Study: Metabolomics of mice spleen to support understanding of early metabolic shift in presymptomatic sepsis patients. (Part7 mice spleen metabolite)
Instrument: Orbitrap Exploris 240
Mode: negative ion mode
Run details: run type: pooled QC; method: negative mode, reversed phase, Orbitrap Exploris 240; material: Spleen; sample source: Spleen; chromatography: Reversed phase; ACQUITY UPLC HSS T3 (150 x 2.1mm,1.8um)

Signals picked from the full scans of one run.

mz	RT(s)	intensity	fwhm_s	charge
363.950	300	1.2e5	3	-
326.997	300	1.1e5	3	-
372.139	300	9.0e4	3	-
509.198	300	8.0e4	3	-
353.057	300	7.8e4	3	-
328.994	300	7.6e4	3	-
259.070	300	7.6e4	3	-
328.981	300	7.4e4	3	-
482.943	300	6.3e4	3	-
378.016	300	6.3e4	3	-
304.151	300	6.2e4	3	-
325.989	301	3.7e5	3	-
334.081	301	2.9e5	3	-
502.173	301	2.6e5	3	-
327.987	301	2.4e5	3	-
338.015	301	2.3e5	3	-
300.041	301	2.0e5	3	-
301.050	301	1.3e5	3	-
494.141	301	1.2e5	3	-
496.242	301	9.8e4	3	-
288.157	301	9.8e4	5	-
290.013	301	9.3e4	3	-
434.085	301	9.1e4	3	-
419.009	301	8.6e4	3	-
344.052	301	7.9e4	3	-
375.102	301	7.0e4	3	-
317.094	301	6.7e4	3	-
400.231	301	5.8e4	3	-
244.130	301	4.6e5	3	-
324.168	301	3.6e5	3	-
280.107	301	2.5e5	3	-
290.136	301	2.0e5	3	-
245.097	301	1.5e5	3	-
386.113	301	1.5e5	3	-
358.123	301	1.1e5	3	-
282.104	301	1.0e5	3	-
354.176	301	8.5e4	3	-
338.184	301	6.8e4	3	-
385.105	301	6.1e4	3	-
439.195	302	4.1e5	3	1
357.251	302	1.0e5	2	-
315.204	302	5.8e4	3	-
385.257	303	1.3e5	3	-
358.047	303	1.1e5	3	-
404.171	303	1.0e5	2	-
205.035	303	9.9e4	10	-
345.214	303	9.7e4	3	-
357.226	303	9.6e4	3	-
348.018	303	8.3e4	3	-
554.270	303	7.8e4	2	-
359.055	303	7.7e4	3	-
482.187	303	7.6e4	2	-
420.098	303	6.7e4	3	-
368.194	303	5.5e4	3	-
413.004	303	4.4e5	3	1
335.061	303	1.7e5	3	-
588.254	303	1.5e5	3	-
588.066	303	1.5e5	3	-
135.032	303	1.5e5	2	-
326.057	303	1.2e5	3	-
431.063	303	7.8e4	3	-
383.043	303	7.0e4	3	-
505.171	303	6.3e4	3	-
408.002	303	5.8e4	3	-
411.996	304	4.1e5	4	-
589.073	304	2.4e5	3	-
366.998	304	1.0e5	3	-
360.071	304	9.0e4	3	-
397.031	304	6.8e4	3	-
512.929	304	5.8e4	4	-
391.939	305	4.0e5	4	1
401.967	305	2.7e5	4	1
386.155	305	1.5e5	3	-
400.257	305	1.4e5	3	1
851.511	305	1.0e5	3	-
343.210	305	7.7e4	3	-
943.979	306	1.4e5	3	2
332.194	306	1.2e5	3	-
679.080	306	8.1e4	3	-
301.152	306	7.1e4	3	-
396.077	307	4.7e5	3	-
357.251	307	1.3e5	3	-
415.231	307	9.6e4	5	1
406.949	307	7.7e4	3	-
345.178	307	6.5e4	3	-
332.031	307	2.7e5	3	-
322.003	307	2.1e5	3	-
486.221	307	1.9e5	3	-
345.080	307	1.8e5	3	-
311.974	307	1.7e5	3	-
427.007	307	1.2e5	3	-
318.061	307	1.2e5	3	-
324.168	307	1.2e5	3	-
313.971	307	1.2e5	3	-
428.015	307	9.6e4	3	-
382.010	307	8.8e4	4	-
329.183	307	8.0e4	3	-
416.978	307	6.6e4	3	-
112.040	307	6.0e4	3	-
89.024	308	3.0e5	3	-
478.129	308	2.8e5	3	-
291.021	308	2.0e5	3	-
326.998	308	1.8e5	3	-
488.158	308	1.7e5	3	-
554.222	308	1.5e5	3	-
190.018	308	1.4e5	3	-
290.013	308	1.4e5	3	-
317.094	308	1.3e5	3	-
328.995	308	1.1e5	3	-
348.996	308	8.3e4	3	-
342.052	308	7.7e4	3	-
334.023	308	7.4e4	3	-
428.215	308	6.4e4	3	-
293.018	308	6.0e4	3	-
442.152	308	5.4e4	3	-
502.174	309	4.6e5	3	-
327.987	309	3.8e5	3	-
300.041	309	2.3e5	3	-
301.050	309	1.8e5	3	-
332.146	309	1.0e5	3	-
344.051	309	9.8e4	3	-
414.034	309	8.2e4	3	-
404.005	309	6.4e4	3	-
446.980	309	6.4e4	3	-
359.024	309	6.0e4	3	-
269.112	309	5.8e4	3	-
237.088	309	4.1e5	3	1
423.037	309	1.9e5	3	-
385.257	309	1.5e5	3	-
378.040	309	1.3e5	2	-
309.113	309	1.3e5	4	-
413.008	309	1.1e5	3	-
402.980	309	9.4e4	2	-
483.221	309	6.8e4	2	-
170.833	309	5.7e4	11	-
393.178	309	5.7e4	3	-
294.110	310	4.4e5	3	1
376.066	310	2.8e5	3	1
227.894	310	2.0e5	16	-
219.845	310	1.2e5	7	-
197.902	310	1.1e5	15	-
303.084	310	8.8e4	2	-
207.837	310	8.3e4	3	-
189.858	310	7.1e4	11	-
366.215	310	6.1e4	3	-
465.211	311	1.0e5	4	-
235.082	311	8.6e4	3	-
375.944	311	3.9e5	3	1
385.972	311	3.6e5	4	1
365.071	311	3.6e5	3	1
212.104	311	3.3e5	3	1
287.055	311	2.1e5	3	-
411.920	311	2.1e5	3	-
337.137	311	1.9e5	3	-
319.066	311	1.7e5	3	-
413.917	311	1.7e5	3	-
320.146	311	1.7e5	3	-
256.955	311	1.3e5	19	-
343.199	311	1.1e5	3	-
419.063	311	1.0e5	3	-
399.007	311	8.2e4	3	-
367.048	311	7.7e4	3	-
242.115	311	7.4e4	2	-
401.216	311	6.3e4	3	-
496.934	311	6.1e4	3	-
289.052	311	5.8e4	3	-
316.899	311	5.5e4	3	-
288.157	312	1.0e5	3	-
857.955	312	6.3e4	3	-
315.167	312	5.6e4	3	-
373.173	313	6.9e4	3	-
125.873	313	2.4e5	3	-
553.238	313	2.1e5	3	-
229.874	313	1.8e5	17	-
217.866	313	1.7e5	3	-
127.870	313	1.4e5	7	-
221.842	313	8.6e4	7	-
205.840	313	7.0e4	8	-
522.269	313	6.7e4	3	-
789.954	313	5.9e4	2	-
308.125	314	4.4e5	3	-
329.220	314	3.6e5	3	1
402.113	315	4.5e5	3	1
324.097	315	3.3e5	3	1
102.949	315	3.0e5	7	-
286.026	315	2.7e5	3	-
474.142	315	2.5e5	3	-
428.137	315	2.5e5	3	-
287.034	315	2.2e5	3	-
288.120	315	2.1e5	3	-
277.005	315	1.8e5	3	-
351.116	315	1.6e5	3	-
275.997	315	1.4e5	3	-
312.982	315	1.3e5	3	-
742.320	315	1.2e5	3	1
143.119	315	1.1e5	3	-
255.096	315	8.8e4	3	-
334.980	315	8.6e4	3	-
330.036	315	8.5e4	3	-
315.968	315	8.3e4	3	-
303.078	315	8.1e4	3	-
400.019	315	7.5e4	3	-
289.034	315	7.4e4	3	-
355.235	315	7.1e4	4	-
432.964	315	6.4e4	3	-
373.209	315	6.3e4	2	-
389.990	315	6.3e4	3	-
328.037	315	5.6e4	2	-
320.007	315	5.6e4	3	-
279.002	315	5.5e4	2	-
454.206	315	4.1e5	3	-
412.020	315	4.0e5	3	1
302.066	315	3.2e5	3	-
329.085	315	2.3e5	3	-
371.071	315	2.0e5	3	-
449.215	315	1.3e5	2	-
633.111	315	1.3e5	3	-
257.078	315	9.9e4	3	-
304.063	315	9.1e4	3	-
411.012	316	3.3e5	3	-
334.077	316	2.0e5	3	-
343.199	316	1.4e5	3	1
400.983	316	1.2e5	4	-
725.846	316	1.1e5	3	2
390.954	316	9.1e4	4	-
401.991	316	8.8e4	3	-
366.014	316	8.6e4	3	-
511.945	316	6.8e4	3	-
362.042	317	1.3e5	3	-
352.013	317	7.0e4	3	-
908.475	317	1.4e5	3	1
249.136	317	8.9e4	3	-
344.183	318	3.9e5	3	-
215.868	318	2.6e5	4	-
375.969	318	2.3e5	3	-
396.026	318	2.3e5	3	-
331.178	318	2.2e5	3	-
385.997	318	1.9e5	3	-
357.961	318	1.6e5	3	-
233.097	319	3.7e5	3	-
659.302	319	2.5e5	3	1
321.985	319	1.1e5	3	-
341.013	319	4.7e5	3	1
342.002	319	4.6e5	3	-
315.065	319	4.4e5	3	1
305.036	319	3.6e5	3	1
314.057	319	2.3e5	3	-
460.995	319	1.7e5	3	-
358.067	319	1.4e5	3	-
356.068	319	1.3e5	3	-
329.133	319	1.3e5	3	-
331.109	319	1.3e5	3	-
304.028	319	1.3e5	3	-
216.137	319	1.2e5	3	-
365.135	319	1.2e5	3	-
171.150	319	1.1e5	3	-
368.032	319	9.7e4	3	-
348.038	319	9.5e4	3	-
364.019	319	9.3e4	3	-
363.011	319	8.7e4	3	-
315.168	319	7.6e4	3	-
359.230	319	7.3e4	3	-
203.082	319	7.1e4	6	-
558.272	319	6.5e4	3	-
383.052	319	6.5e4	3	-
597.211	320	7.8e4	3	-
472.996	320	6.8e4	3	-
357.214	321	3.4e5	3	-
213.088	321	2.3e5	3	-
613.136	321	2.1e5	2	-
381.155	321	1.5e5	3	-
397.061	321	1.3e5	2	-
308.102	321	8.9e4	3	-
332.146	321	8.3e4	4	-
484.937	321	6.2e4	3	-
386.118	321	5.8e4	3	-
806.471	321	5.6e4	3	-
408.174	321	5.5e4	3	-
295.094	321	4.5e5	3	-
389.168	321	4.5e5	3	-
102.949	321	3.3e5	7	-
444.002	321	3.3e5	3	1
488.999	321	3.0e5	3	1
469.949	321	2.1e5	3	-
478.970	321	2.0e5	3	1
277.083	321	2.0e5	3	-
468.942	321	1.8e5	4	-
485.005	321	1.7e5	3	-
433.973	321	1.5e5	3	-
290.118	321	1.5e5	3	-
471.946	321	1.4e5	3	-
774.447	321	1.2e5	3	2
589.932	321	1.2e5	3	-
316.152	321	1.1e5	3	-
412.064	321	1.1e5	3	-
387.189	321	1.1e5	3	-
131.035	321	1.1e5	3	-
470.937	321	1.0e5	3	-
459.171	321	9.3e4	3	-
459.997	321	8.0e4	3	-
134.048	321	7.8e4	5	-
366.167	321	7.4e4	2	-
471.207	321	7.0e4	3	-
302.135	321	6.3e4	4	-
435.970	321	6.2e4	3	-
511.989	321	5.8e4	3	-
487.166	321	5.8e4	3	-
780.401	322	3.6e5	3	1
437.053	322	3.2e5	3	1
532.264	322	2.6e5	3	1
427.024	322	2.1e5	3	-
392.055	322	2.0e5	3	-
403.097	322	1.9e5	2	-
578.270	322	1.9e5	3	-
416.995	322	1.3e5	3	-
355.126	322	1.1e5	3	-
350.183	322	1.1e5	2	-
460.045	322	1.0e5	3	-
382.026	322	8.5e4	3	-
595.260	322	7.6e4	2	-
277.119	322	6.8e4	3	-
418.992	322	6.7e4	3	-
418.003	322	6.6e4	3	-
371.266	322	6.5e4	3	-
394.055	322	6.4e4	3	-
538.238	323	3.9e5	3	1
534.226	323	1.2e5	3	1
283.076	323	1.0e5	4	-
330.167	323	9.6e4	3	-
387.224	323	9.0e4	3	-
575.168	323	7.6e4	3	-
563.747	323	7.1e4	3	-
391.047	323	7.0e4	3	-
409.173	323	6.3e4	3	-
429.021	323	5.8e4	3	-
529.161	323	5.5e4	3	-
302.066	323	2.7e5	3	-
301.131	323	2.2e5	3	-
411.012	323	1.5e5	2	-
390.955	323	1.3e5	3	-
400.983	323	1.3e5	3	-
493.219	323	9.6e4	3	-
329.085	323	7.9e4	3	-
304.063	323	7.1e4	3	-
346.162	324	2.3e5	3	-
515.248	324	1.6e5	3	-
364.199	324	1.3e5	3	-
138.907	324	8.4e4	9	-
392.951	324	7.0e4	3	-
437.089	324	6.6e4	2	-
571.236	324	6.3e4	3	-
520.238	324	5.5e4	3	-
283.068	324	4.2e5	3	-
215.868	324	4.0e5	4	-
125.873	324	3.1e5	5	-
221.947	324	3.1e5	9	1
227.894	324	2.5e5	8	-
217.866	324	2.5e5	5	-
336.859	324	2.3e5	15	1
126.881	324	2.3e5	9	-
180.900	324	2.2e5	9	-
127.870	324	2.1e5	4	-
170.871	324	2.0e5	9	-
137.899	324	2.0e5	9	-
177.957	324	1.5e5	27	-
128.878	324	1.4e5	9	-
219.845	324	1.4e5	7	-
211.918	324	1.3e5	5	-
172.868	324	1.3e5	9	-
205.840	324	1.1e5	3	-
187.861	324	1.1e5	9	-
197.902	324	1.1e5	8	-
819.427	324	1.1e5	3	-
326.830	324	1.0e5	9	-
207.837	324	9.7e4	5	-
221.843	324	8.9e4	5	-
231.871	324	8.4e4	8	-
182.897	324	8.1e4	8	-
238.858	324	8.1e4	6	-
257.914	324	8.0e4	9	-
681.862	324	7.7e4	4	2
167.928	324	7.4e4	5	-
123.902	324	7.0e4	5	-
149.887	324	6.7e4	8	-
258.916	324	6.6e4	9	-
193.877	324	6.6e4	9	-
511.793	324	6.0e4	9	-
373.221	324	5.7e4	3	-
160.842	325	3.9e5	27	-
136.910	325	2.4e5	15	-
229.874	325	2.0e5	9	-
155.874	325	1.6e5	28	-
183.848	325	1.2e5	8	-
185.845	325	8.7e4	9	-
248.887	325	7.9e4	6	-
189.858	325	7.4e4	7	-
197.890	325	6.8e4	8	-
320.886	325	6.2e4	11	-
389.984	326	4.4e5	3	1
400.013	326	3.9e5	3	-
